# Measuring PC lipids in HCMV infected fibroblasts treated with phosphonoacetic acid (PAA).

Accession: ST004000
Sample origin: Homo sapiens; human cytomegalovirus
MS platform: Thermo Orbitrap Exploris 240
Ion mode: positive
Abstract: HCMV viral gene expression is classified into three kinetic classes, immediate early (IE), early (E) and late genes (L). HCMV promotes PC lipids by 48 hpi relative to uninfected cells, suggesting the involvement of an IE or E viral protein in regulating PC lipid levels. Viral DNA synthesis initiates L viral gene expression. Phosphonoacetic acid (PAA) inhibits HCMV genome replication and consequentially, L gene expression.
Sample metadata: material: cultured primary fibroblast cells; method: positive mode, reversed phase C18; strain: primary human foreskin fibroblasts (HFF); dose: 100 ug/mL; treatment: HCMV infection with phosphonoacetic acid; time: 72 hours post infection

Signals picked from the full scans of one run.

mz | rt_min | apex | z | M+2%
858.8055 | 14.38 | 2.9e5 | 1 | -
1351.8718 | 14.38 | 1.9e5 | - | -
1030.9731 | 14.38 | 9.7e4 | - | -
1353.8711 | 14.38 | 9.7e4 | - | -
1115.0668 | 14.38 | 8.0e4 | - | -
451.3752 | 14.38 | 7.4e4 | - | -
1352.3720 | 14.39 | 1.5e5 | - | -
900.8528 | 14.39 | 1.0e5 | - | -
520.4358 | 14.39 | 7.6e4 | - | -
611.1850 | 14.41 | 6.9e4 | - | -
249.1849 | 14.41 | 6.1e4 | - | -
624.8465 | 14.42 | 1.0e5 | - | -
707.4911 | 14.42 | 8.1e4 | - | -
712.4862 | 14.42 | 6.9e4 | - | -
210.1853 | 14.42 | 6.9e4 | - | -
640.2977 | 14.44 | 1.4e5 | - | -
221.1173 | 14.44 | 6.9e4 | - | -
992.9576 | 14.46 | 3.4e5 | 1 | -
1281.0509 | 14.46 | 3.3e5 | 1 | 52
1107.0259 | 14.46 | 1.8e5 | 1 | -
760.5841 | 14.46 | 1.0e5 | - | -
1036.0092 | 14.46 | 9.9e4 | - | -
821.1905 | 14.46 | 6.9e4 | - | -
884.8225 | 14.47 | 2.2e5 | - | -
1063.0327 | 14.47 | 1.7e5 | 1 | -
1077.0501 | 14.47 | 1.7e5 | 1 | -
446.8876 | 14.47 | 1.5e5 | - | -
1351.1311 | 14.47 | 1.3e5 | - | -
1049.0233 | 14.47 | 1.2e5 | - | -
379.9163 | 14.47 | 1.1e5 | - | -
596.6086 | 14.47 | 1.0e5 | - | -
803.7040 | 14.47 | 1.0e5 | - | -
582.8623 | 14.47 | 9.9e4 | - | -
355.0697 | 14.47 | 7.1e4 | - | -
1324.1023 | 14.47 | 6.5e4 | - | -
787.7300 | 14.49 | 6.6e5 | 1 | 15
838.8372 | 14.49 | 4.9e5 | 1 | -
1388.8825 | 14.49 | 1.5e5 | 2 | -
1574.5358 | 14.49 | 1.3e5 | - | -
680.7025 | 14.49 | 9.0e4 | - | -
695.7223 | 14.49 | 8.3e4 | - | -
760.8222 | 14.49 | 7.1e4 | - | -
850.8374 | 14.51 | 8.8e5 | 1 | -
892.8843 | 14.51 | 7.6e5 | 1 | 23
813.7457 | 14.51 | 5.0e5 | 1 | -
864.8530 | 14.51 | 4.7e5 | 1 | -
878.8688 | 14.51 | 3.9e5 | 1 | -
1089.0510 | 14.51 | 2.1e5 | 1 | -
835.8056 | 14.51 | 1.4e5 | - | -
836.8063 | 14.51 | 1.4e5 | - | -
570.4573 | 14.51 | 1.1e5 | - | -
1391.3808 | 14.51 | 9.4e4 | - | -
492.1658 | 14.51 | 7.7e4 | - | -
207.1856 | 14.51 | 7.2e4 | - | -
1018.9732 | 14.52 | 7.6e5 | 1 | 27
1061.0199 | 14.52 | 3.4e5 | 1 | -
1103.0666 | 14.52 | 3.1e5 | 1 | -
1075.0372 | 14.52 | 2.0e5 | 1 | -
700.2529 | 14.52 | 8.0e4 | - | -
815.5855 | 14.52 | 6.3e4 | - | -
1101.0510 | 14.54 | 1.6e5 | - | -
422.3264 | 14.54 | 1.1e5 | - | -
237.1960 | 14.54 | 6.1e4 | - | -
1044.9892 | 14.55 | 6.3e5 | 1 | 41
1129.0824 | 14.55 | 3.0e5 | 1 | -
1088.0411 | 14.55 | 1.9e5 | - | -
1115.0664 | 14.55 | 1.8e5 | 1 | 30
467.4933 | 14.55 | 8.6e4 | - | -
394.3465 | 14.55 | 8.6e4 | - | -
530.4202 | 14.55 | 7.8e4 | - | -
468.0050 | 14.55 | 6.8e4 | - | -
876.8533 | 14.57 | 9.6e4 | - | -
447.3468 | 14.57 | 8.2e4 | - | -
496.4198 | 14.57 | 7.1e4 | - | -
918.8988 | 14.57 | 6.2e4 | - | -
834.8056 | 14.59 | 2.2e5 | - | -
564.4257 | 14.59 | 9.0e4 | - | -
1113.0526 | 14.59 | 8.6e4 | - | -
550.4099 | 14.59 | 6.2e4 | - | -
1071.0051 | 14.60 | 2.6e5 | 1 | 44
1426.8899 | 14.60 | 1.9e5 | 1 | -
1156.1019 | 14.60 | 8.8e4 | - | -
1114.0563 | 14.62 | 1.1e5 | - | -
1427.3923 | 14.62 | 1.0e5 | 2 | -
1141.0826 | 14.62 | 9.4e4 | - | -
687.2016 | 14.62 | 7.8e4 | - | -
719.4363 | 14.63 | 8.5e4 | - | -
536.1652 | 14.65 | 6.6e4 | - | -
468.3890 | 14.67 | 6.5e4 | - | -
860.8223 | 14.68 | 1.6e5 | 1 | -
531.4618 | 14.68 | 1.0e5 | - | -
864.8529 | 14.68 | 9.6e4 | - | -
1463.4021 | 14.70 | 2.0e5 | 2 | -
498.2435 | 14.70 | 7.6e4 | - | -
712.4862 | 14.70 | 6.8e4 | - | -
1263.1876 | 14.71 | 1.7e5 | 1 | -
822.8060 | 14.71 | 1.4e5 | - | -
497.3814 | 14.71 | 8.6e4 | - | -
355.0699 | 14.71 | 6.3e4 | - | -
611.1845 | 14.73 | 9.1e4 | - | -
226.1994 | 14.75 | 1.1e5 | - | -
685.4352 | 14.75 | 7.7e4 | - | -
533.4030 | 14.75 | 6.3e4 | - | -
210.1853 | 14.75 | 6.2e4 | - | -
886.8373 | 14.76 | 1.3e5 | - | -
1205.1344 | 14.76 | 9.8e4 | 1 | -
1135.0566 | 14.78 | 4.0e5 | 1 | 26
1219.1500 | 14.78 | 2.0e5 | 1 | -
1177.1040 | 14.78 | 1.6e5 | 1 | -
1191.1206 | 14.78 | 8.7e4 | 1 | -
724.5338 | 14.78 | 7.8e4 | - | -
660.6141 | 14.79 | 1.0e5 | - | -
699.2559 | 14.79 | 9.6e4 | - | -
733.4516 | 14.79 | 8.0e4 | - | -
1021.9921 | 14.79 | 6.3e4 | - | -
1501.4079 | 14.81 | 1.1e5 | - | -
624.8469 | 14.81 | 1.0e5 | - | -
1499.9096 | 14.81 | 8.2e4 | - | -
238.1025 | 14.81 | 6.5e4 | - | -
872.6507 | 14.83 | 1.1e5 | - | -
862.6472 | 14.83 | 1.0e5 | - | -
815.5856 | 14.83 | 7.7e4 | - | -
1131.0976 | 14.84 | 1.1e5 | - | -
556.2543 | 14.84 | 6.1e4 | - | -
1047.0055 | 14.86 | 1.7e5 | 1 | -
1089.0523 | 14.86 | 1.0e5 | - | -
906.2592 | 14.86 | 1.0e5 | - | -
312.3261 | 14.86 | 9.3e4 | - | -
575.1749 | 14.86 | 8.9e4 | - | -
1143.0984 | 14.86 | 8.3e4 | - | -
561.4341 | 14.86 | 7.0e4 | - | -
310.9127 | 14.86 | 6.3e4 | - | -
1073.0204 | 14.87 | 2.7e5 | 1 | 40
852.8533 | 14.87 | 1.1e5 | - | -
894.8969 | 14.87 | 1.1e5 | - | -
1115.0667 | 14.87 | 1.0e5 | 1 | -
810.8063 | 14.87 | 9.4e4 | - | -
533.4392 | 14.87 | 8.7e4 | - | -
550.4098 | 14.87 | 7.5e4 | - | -
207.1856 | 14.87 | 7.3e4 | - | -
640.6622 | 14.87 | 6.4e4 | - | -
540.4468 | 14.87 | 6.3e4 | - | -
369.3516 | 14.89 | 6.1e5 | 1 | -
836.8218 | 14.89 | 6.0e5 | 1 | -
878.8687 | 14.89 | 3.1e5 | 1 | -
920.9148 | 14.89 | 2.7e5 | 1 | -
841.7774 | 14.89 | 2.0e5 | 1 | -
892.8849 | 14.89 | 1.9e5 | - | -
1157.1140 | 14.89 | 1.5e5 | 1 | -
431.2376 | 14.89 | 8.8e4 | - | -
1130.0846 | 14.89 | 8.8e4 | - | -
687.2013 | 14.89 | 7.1e4 | - | -
262.1518 | 14.89 | 6.2e4 | - | -
906.8995 | 14.91 | 1.9e5 | 1 | -
1537.9207 | 14.91 | 1.4e5 | - | -
517.4465 | 14.91 | 9.5e4 | - | -
584.4730 | 14.91 | 6.4e4 | - | -
639.6589 | 14.92 | 2.3e5 | - | -
531.4620 | 14.94 | 9.1e4 | - | -
210.1853 | 14.94 | 8.0e4 | - | -
227.2063 | 14.94 | 6.8e4 | - | -
862.8370 | 14.96 | 2.3e5 | 1 | -
1099.0364 | 14.96 | 1.2e5 | 1 | -
467.4936 | 14.96 | 8.5e4 | - | -
904.8842 | 14.96 | 8.0e4 | - | -
705.4205 | 14.96 | 7.3e4 | - | -
251.1642 | 14.97 | 8.2e4 | - | -
507.4231 | 14.99 | 7.5e4 | - | -
661.6160 | 15.00 | 6.3e4 | - | -
468.0052 | 15.02 | 8.2e4 | - | -
422.3265 | 15.02 | 8.0e4 | - | -
582.8623 | 15.02 | 7.7e4 | - | -
1573.9300 | 15.02 | 7.6e4 | 2 | -
498.2435 | 15.02 | 7.3e4 | - | -
226.1590 | 15.02 | 6.8e4 | - | -
439.4621 | 15.04 | 1.0e5 | - | -
592.4571 | 15.04 | 8.0e4 | - | -
236.1726 | 15.04 | 7.9e4 | - | -
907.2604 | 15.05 | 7.4e4 | - | -
394.3468 | 15.05 | 6.8e4 | - | -
707.4908 | 15.07 | 7.4e4 | - | -
1163.0880 | 15.08 | 3.3e5 | 1 | -
1205.1348 | 15.08 | 1.7e5 | 1 | -
1247.1843 | 15.08 | 1.5e5 | 1 | 79
1611.4389 | 15.10 | 1.6e5 | - | -
453.4778 | 15.12 | 9.8e4 | - | -
574.4461 | 15.12 | 6.8e4 | - | -
779.5926 | 15.12 | 6.6e4 | - | -
1331.2495 | 15.15 | 4.4e5 | 1 | 51
1359.2650 | 15.15 | 1.0e5 | - | -
221.1172 | 15.15 | 7.6e4 | - | -
220.2059 | 15.15 | 6.9e4 | - | -
306.2904 | 15.16 | 7.7e4 | - | -
700.2539 | 15.16 | 7.3e4 | - | -
237.1961 | 15.16 | 7.1e4 | - | -
1102.0556 | 15.18 | 1.6e5 | - | -
1648.4481 | 15.18 | 1.4e5 | 1 | 70
1649.9465 | 15.18 | 1.4e5 | - | -
1101.0533 | 15.18 | 8.6e4 | - | -
561.1590 | 15.18 | 8.6e4 | - | -
